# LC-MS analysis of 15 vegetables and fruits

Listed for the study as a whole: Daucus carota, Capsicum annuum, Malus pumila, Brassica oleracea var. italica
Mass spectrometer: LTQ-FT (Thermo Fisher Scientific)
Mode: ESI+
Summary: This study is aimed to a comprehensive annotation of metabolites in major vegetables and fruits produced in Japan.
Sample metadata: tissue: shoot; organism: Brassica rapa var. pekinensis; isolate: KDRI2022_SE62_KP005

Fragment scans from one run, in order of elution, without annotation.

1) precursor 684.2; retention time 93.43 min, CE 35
625.5 38
444.8 38
429.0 999
358.7 56
355.1 211
340.9 534
325.1 88
281.1 40
267.0 26
221.2 31

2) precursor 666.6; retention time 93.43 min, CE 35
649.2 804
648.3 999
631.3 294
630.4 698
610.4 516
609.7 430
604.3 349
568.2 355
554.3 337
508.4 257

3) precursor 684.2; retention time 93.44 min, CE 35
625.3 78
430.1 999
429.0 793
356.1 67
355.1 134
342.1 360
341.1 593
325.0 82
281.1 58
207.0 51

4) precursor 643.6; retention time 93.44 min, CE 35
626.7 184
625.4 862
597.2 194
594.4 190
583.4 330
555.5 216
405.7 329
336.5 287
335.5 999
253.1 221

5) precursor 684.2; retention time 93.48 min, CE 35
625.5 27
429.0 999
358.6 58
355.0 191
341.0 530
325.1 75
281.1 36
267.0 44
251.0 26
206.9 30

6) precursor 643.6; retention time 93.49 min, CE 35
626.3 279
625.2 999
611.5 335
601.5 205
596.8 205
594.5 195
584.1 195
336.4 283
335.3 519
309.3 297

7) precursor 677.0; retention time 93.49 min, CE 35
659.5 472
658.6 999
630.6 361
561.3 235
535.3 495
489.4 250
397.1 294
366.8 171
345.3 211
255.2 180

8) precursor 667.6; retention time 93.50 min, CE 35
650.1 291
649.4 999
630.9 187
606.5 157
569.4 302
477.2 228
429.1 321
416.7 146
355.1 128
337.2 141

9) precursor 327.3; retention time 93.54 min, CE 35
310.2 999
300.2 25
292.3 38
282.3 89
250.4 74
249.7 48
227.9 65
214.1 54
213.1 31
142.9 27

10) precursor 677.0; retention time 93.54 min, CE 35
659.2 949
658.3 999
634.5 290
618.6 260
590.8 471
525.5 472
519.4 288
410.4 403
338.4 411
267.3 259

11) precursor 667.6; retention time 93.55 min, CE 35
649.6 999
649.0 678
635.3 178
631.3 224
611.3 294
569.0 168
429.0 498
399.3 181
341.0 142
329.1 140

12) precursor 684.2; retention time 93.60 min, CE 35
626.2 201
431.0 976
430.1 999
429.0 675
357.2 147
355.2 242
343.0 405
342.0 413
341.0 464
325.1 137

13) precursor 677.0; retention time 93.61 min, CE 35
660.1 293
659.3 886
658.3 999
640.9 719
631.3 437
603.2 242
415.5 349
392.1 290
390.1 261
341.2 224

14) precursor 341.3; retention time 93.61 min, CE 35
325.0 73
323.2 999
305.2 66
299.3 36
247.3 74
173.0 90
169.0 44
159.0 60
142.9 52
135.0 52

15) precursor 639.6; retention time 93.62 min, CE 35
622.8 71
621.3 999
611.6 137
477.2 58
406.8 228
389.2 513
386.9 194
371.2 118
201.0 67
187.0 58

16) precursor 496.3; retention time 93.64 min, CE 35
478.4 999
454.8 13
440.2 19
184.1 361

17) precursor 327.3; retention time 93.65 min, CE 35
310.2 999
292.2 45
282.3 65
250.2 57
228.1 51
214.1 27
155.2 21
143.9 23
143.0 33
129.9 31

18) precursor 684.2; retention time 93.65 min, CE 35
667.3 112
626.3 95
431.0 999
429.9 535
429.0 550
357.1 111
355.1 126
343.1 432
342.0 169
341.1 352

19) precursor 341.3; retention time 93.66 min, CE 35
323.3 999
305.2 57
295.2 37
247.1 35
173.0 110
159.0 43
143.0 48
134.9 33
121.0 47
109.0 43

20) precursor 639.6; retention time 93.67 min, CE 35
621.4 999
611.5 150
593.2 102
498.6 97
406.9 346
389.1 646
387.1 140
371.2 269
345.3 96
289.4 140

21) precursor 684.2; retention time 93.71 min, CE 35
667.5 91
626.4 89
431.1 999
430.0 689
429.0 606
357.1 143
355.0 149
343.1 354
342.1 320
341.0 449

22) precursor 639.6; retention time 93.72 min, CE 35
621.5 999
611.5 263
563.5 60
552.8 72
477.4 70
407.0 353
389.3 449
387.0 76
371.1 192
369.4 71

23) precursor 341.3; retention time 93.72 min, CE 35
325.0 82
323.3 999
305.2 75
295.3 61
247.3 49
187.0 48
173.1 52
143.0 44
135.0 53
121.1 44

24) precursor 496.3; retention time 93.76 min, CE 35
478.4 999
440.2 21
184.1 402

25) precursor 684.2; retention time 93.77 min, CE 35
625.5 81
430.0 971
429.0 999
359.8 61
358.5 69
356.0 153
355.1 250
342.0 366
341.0 652
267.0 69

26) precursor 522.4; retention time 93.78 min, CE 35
505.4 22
504.4 999
477.7 17
472.9 12
419.9 13
209.3 11
184.0 623
165.0 10

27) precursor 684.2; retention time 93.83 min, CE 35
665.2 26
625.4 41
429.0 999
358.9 36
355.1 163
341.0 532
325.0 54
281.1 35
267.0 40
221.1 24

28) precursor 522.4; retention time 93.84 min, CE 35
504.4 999
464.4 17
184.0 470

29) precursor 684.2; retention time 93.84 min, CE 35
625.5 107
430.0 999
429.0 919
358.5 92
356.1 88
355.0 186
342.1 446
341.0 544
325.1 97
281.0 75

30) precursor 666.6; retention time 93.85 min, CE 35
649.6 478
648.4 999
631.0 283
620.4 226
617.5 226
613.3 240
554.3 295
518.2 218
509.3 248
336.2 250

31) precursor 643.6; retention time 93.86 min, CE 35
625.4 999
613.3 95
607.5 166
506.2 82
466.1 91
463.1 112
445.3 68
356.3 96
336.4 248
335.4 465

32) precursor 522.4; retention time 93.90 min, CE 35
504.4 999
184.0 418

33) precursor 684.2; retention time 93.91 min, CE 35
665.6 32
625.3 29
444.9 41
429.1 999
358.7 40
355.1 154
341.0 535
325.0 68
281.2 28
251.0 28

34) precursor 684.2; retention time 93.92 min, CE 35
643.0 49
625.4 85
430.0 999
429.0 872
356.0 136
355.1 204
342.0 441
341.1 603
325.0 67
267.0 45

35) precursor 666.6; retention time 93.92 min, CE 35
648.2 498
630.8 353
620.3 999
613.3 307
610.5 270
609.3 230
606.2 271
599.4 249
579.5 222
484.2 320

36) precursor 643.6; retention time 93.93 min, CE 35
626.2 266
625.4 999
598.5 138
594.2 215
526.4 209
500.8 129
371.1 136
336.5 372
335.7 332
206.9 124

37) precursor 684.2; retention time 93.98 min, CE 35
625.4 39
429.0 999
358.5 49
355.0 190
341.1 550
325.0 94
280.9 32
267.0 53
251.1 24
221.0 30

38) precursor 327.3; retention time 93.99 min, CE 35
310.2 999
297.0 31
292.2 48
282.1 83
250.1 65
228.1 49
226.7 31
214.1 38
213.1 27
129.0 27

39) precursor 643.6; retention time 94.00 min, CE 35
625.8 999
625.0 687
607.4 196
599.6 232
554.1 165
489.4 189
427.3 239
415.6 212
337.2 173
335.4 385

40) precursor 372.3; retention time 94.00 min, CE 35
356.1 40
355.4 30
354.3 999
337.1 26
336.2 95
326.1 48
319.3 13
280.2 21

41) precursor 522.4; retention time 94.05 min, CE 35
505.4 999
504.4 145
185.0 77
184.0 330

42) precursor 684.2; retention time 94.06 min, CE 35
667.5 136
431.0 999
430.0 650
429.0 699
357.1 187
356.1 161
355.0 198
343.1 431
342.0 399
341.0 468

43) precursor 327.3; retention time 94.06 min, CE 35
310.2 999
292.2 45
282.3 95
250.1 59
228.1 37
214.0 34
212.8 36
156.0 27
142.9 39
128.9 37

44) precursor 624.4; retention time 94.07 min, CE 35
606.4 24
605.7 10
588.7 10
580.3 37
578.3 11
564.3 45
520.3 12
483.4 999
318.1 26
227.1 10

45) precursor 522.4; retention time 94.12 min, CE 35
505.4 999
504.5 240
487.6 11
185.0 59
184.0 331

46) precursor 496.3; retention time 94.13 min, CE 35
478.3 999
440.2 16
339.6 13
184.0 331

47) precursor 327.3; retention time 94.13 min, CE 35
310.2 999
297.1 31
292.4 33
282.3 83
250.2 68
249.3 31
228.1 63
214.1 51
128.9 36
111.0 31

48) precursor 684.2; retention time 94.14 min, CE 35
431.0 999
430.0 833
429.0 909
357.0 165
356.0 124
354.9 192
343.0 480
342.1 295
341.0 599
327.0 118

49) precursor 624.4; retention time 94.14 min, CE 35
606.1 28
564.4 58
550.4 19
483.4 999
476.9 25
318.3 10
227.1 14

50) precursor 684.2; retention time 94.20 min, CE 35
431.0 999
430.0 585
429.0 459
359.0 72
357.1 99
356.0 117
355.1 156
343.1 259
342.0 276
340.9 449

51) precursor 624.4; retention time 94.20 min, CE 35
607.0 17
606.3 38
579.4 12
564.4 35
563.5 13
483.4 999
477.2 27
227.1 15

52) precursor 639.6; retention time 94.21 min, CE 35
621.5 999
611.4 332
597.7 137
579.3 122
498.4 146
406.6 328
389.3 651
387.1 312
371.2 188
369.2 204

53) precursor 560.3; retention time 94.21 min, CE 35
542.4 140
541.3 152
525.3 73
515.3 59
514.1 71
501.3 999
500.7 181
473.3 53
468.2 51
388.5 51

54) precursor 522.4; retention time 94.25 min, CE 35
504.4 999
184.0 312

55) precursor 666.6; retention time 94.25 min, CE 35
649.3 528
648.5 903
635.4 591
631.3 371
630.4 475
615.2 424
610.4 999
599.0 300
578.9 259
495.1 271

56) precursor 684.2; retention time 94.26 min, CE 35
430.1 959
429.0 999
359.7 71
358.6 77
356.1 80
355.0 211
342.0 306
340.9 501
326.0 79
251.0 82

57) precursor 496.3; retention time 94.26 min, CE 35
478.4 999
440.3 30
436.3 11
419.4 12
184.0 372

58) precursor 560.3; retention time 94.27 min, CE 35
543.3 54
542.6 69
541.6 46
511.2 28
501.3 999
450.2 28
442.2 28
409.5 28
407.2 30
296.4 36

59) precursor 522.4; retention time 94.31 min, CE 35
504.4 999
184.0 327

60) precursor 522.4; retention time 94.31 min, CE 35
507.4 13
506.4 999
505.7 76
504.4 61
482.6 11
478.5 12
258.0 11
186.1 31
185.0 70
183.9 179

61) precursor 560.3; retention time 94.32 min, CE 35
542.6 117
541.4 72
528.6 31
523.4 69
501.2 999
476.2 36
398.3 32
327.9 33
279.2 28
165.7 28

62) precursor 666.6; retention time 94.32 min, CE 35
657.7 208
649.3 856
648.2 999
630.6 222
571.8 247
477.6 316
454.6 196
400.0 201
291.3 179
249.1 201

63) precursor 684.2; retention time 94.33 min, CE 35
666.4 91
625.5 88
430.1 970
429.0 999
358.6 88
356.1 128
355.1 198
342.1 507
341.0 577
325.1 85

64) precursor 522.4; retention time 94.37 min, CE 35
504.4 999
184.0 277

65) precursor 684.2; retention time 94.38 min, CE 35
665.4 29
625.5 49
429.0 999
358.7 61
355.0 143
341.0 468
325.1 55
281.0 42
266.9 45
221.1 28

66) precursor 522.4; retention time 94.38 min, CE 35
506.4 999
505.7 98
504.4 31
186.1 60
185.0 62
184.0 260

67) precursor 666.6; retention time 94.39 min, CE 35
648.7 999
630.2 210
609.6 328
603.0 258
600.2 248
551.2 222
470.2 201
354.2 243
337.2 233
324.1 210

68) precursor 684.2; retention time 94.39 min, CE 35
666.5 58
625.5 82
430.0 845
429.0 999
355.9 145
355.0 250
342.1 389
341.0 586
325.9 63
325.0 59

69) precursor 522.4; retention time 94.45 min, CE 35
507.3 14
506.4 999
505.6 95
504.4 53
186.1 86
185.0 67
183.9 244

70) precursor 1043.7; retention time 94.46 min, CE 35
1025.4 20
1007.7 13
625.3 118
536.4 95
522.3 999
504.3 368
445.3 26

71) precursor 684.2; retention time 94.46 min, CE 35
665.4 29
625.6 34
429.0 999
358.7 30
355.0 209
341.0 514
325.1 96
281.1 40
267.0 37
221.1 28

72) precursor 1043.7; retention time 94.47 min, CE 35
999.4 29
985.7 35
814.3 19
626.2 84
537.4 49
536.4 39
523.4 643
522.3 999
505.4 260
504.3 420

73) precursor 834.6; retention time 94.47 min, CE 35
816.4 34
810.7 12
788.8 15
698.3 14
496.3 999
419.3 228
339.4 70

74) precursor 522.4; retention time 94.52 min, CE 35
505.4 999
504.5 319
185.0 74
184.0 340

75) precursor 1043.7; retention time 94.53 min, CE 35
1025.2 19
984.5 16
625.3 85
536.3 60
522.4 999
504.4 365

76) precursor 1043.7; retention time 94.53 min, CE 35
984.6 23
705.5 17
626.4 40
625.3 90
537.5 89
536.5 29
523.4 565
522.3 999
505.4 240
504.3 300

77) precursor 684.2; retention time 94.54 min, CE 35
625.3 35
444.8 23
429.0 999
358.8 33
355.1 175
341.0 495
325.1 63
281.1 30
267.0 41
221.1 33

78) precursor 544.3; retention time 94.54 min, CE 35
527.1 20
526.2 42
513.1 11
508.9 10
495.4 18
485.4 999
445.6 11
411.3 14

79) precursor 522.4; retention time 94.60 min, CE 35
505.4 999
504.6 125
185.0 74
183.9 290

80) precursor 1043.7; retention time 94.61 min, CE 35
625.4 71
536.4 78
522.4 999
504.4 275

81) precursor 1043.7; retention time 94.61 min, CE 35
985.6 25
626.3 43
625.3 83
537.5 35
536.4 55
523.3 461
522.4 999
505.5 154
504.4 360
445.2 14

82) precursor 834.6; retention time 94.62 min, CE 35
816.5 13
789.1 14
757.7 11
606.1 11
496.3 999
478.4 13
437.2 21
419.3 175
370.9 15
339.3 34

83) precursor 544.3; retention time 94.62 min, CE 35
526.4 32
525.8 20
499.5 15
495.3 11
485.4 999
439.2 14
352.4 12

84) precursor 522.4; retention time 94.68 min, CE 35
505.4 999
504.4 290
185.0 72
184.0 393

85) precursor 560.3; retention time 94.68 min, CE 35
541.5 29
501.2 999
287.4 13

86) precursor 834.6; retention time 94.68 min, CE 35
816.5 21
497.0 14
496.3 999
478.5 36
419.4 139
339.3 71

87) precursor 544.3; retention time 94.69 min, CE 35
526.5 23
525.8 43
513.8 12
495.3 14
485.3 999

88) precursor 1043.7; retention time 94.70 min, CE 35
986.6 97
627.3 64
626.3 176
537.5 99
524.4 402
523.3 999
522.3 676
506.5 76
505.4 353
504.4 256

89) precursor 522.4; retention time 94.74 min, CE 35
504.4 999
184.0 288

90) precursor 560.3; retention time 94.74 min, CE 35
542.7 27
542.1 11
541.0 20
511.2 13
501.9 18
501.2 999
353.6 11

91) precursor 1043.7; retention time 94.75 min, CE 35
627.4 52
626.5 53
537.4 162
536.4 53
524.5 648
523.3 999
522.4 826
506.3 118
505.4 621
504.4 291

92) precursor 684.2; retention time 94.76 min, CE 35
625.4 75
430.0 999
429.0 953
375.0 72
358.6 73
356.1 108
355.1 242
342.1 436
341.0 634
325.0 101

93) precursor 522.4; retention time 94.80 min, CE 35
504.4 999
184.0 320

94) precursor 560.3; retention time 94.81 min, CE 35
542.3 17
541.2 17
516.2 18
513.7 11
502.4 12
501.2 999
361.3 15
341.3 13

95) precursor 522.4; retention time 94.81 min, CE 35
506.4 999
505.6 213
504.4 28
186.0 71
185.0 101
184.0 251

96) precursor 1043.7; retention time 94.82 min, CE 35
985.8 42
627.2 40
626.3 125
625.2 45
536.3 58
524.4 445
523.3 999
522.3 739
505.4 340
504.4 341

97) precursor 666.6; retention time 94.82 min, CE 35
649.2 518
648.3 688
634.0 444
630.5 290
620.3 456
610.3 999
568.5 404
554.4 529
518.7 299
313.3 372

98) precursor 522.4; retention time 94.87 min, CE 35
504.4 999
183.9 355

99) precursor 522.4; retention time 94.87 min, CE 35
506.4 999
505.4 247
504.5 44
186.0 44
185.0 93
184.0 305

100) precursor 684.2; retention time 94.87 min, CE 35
665.5 26
429.0 999
358.8 46
358.2 21
355.1 181
341.0 524
325.1 48
267.0 23
251.0 30
221.0 32
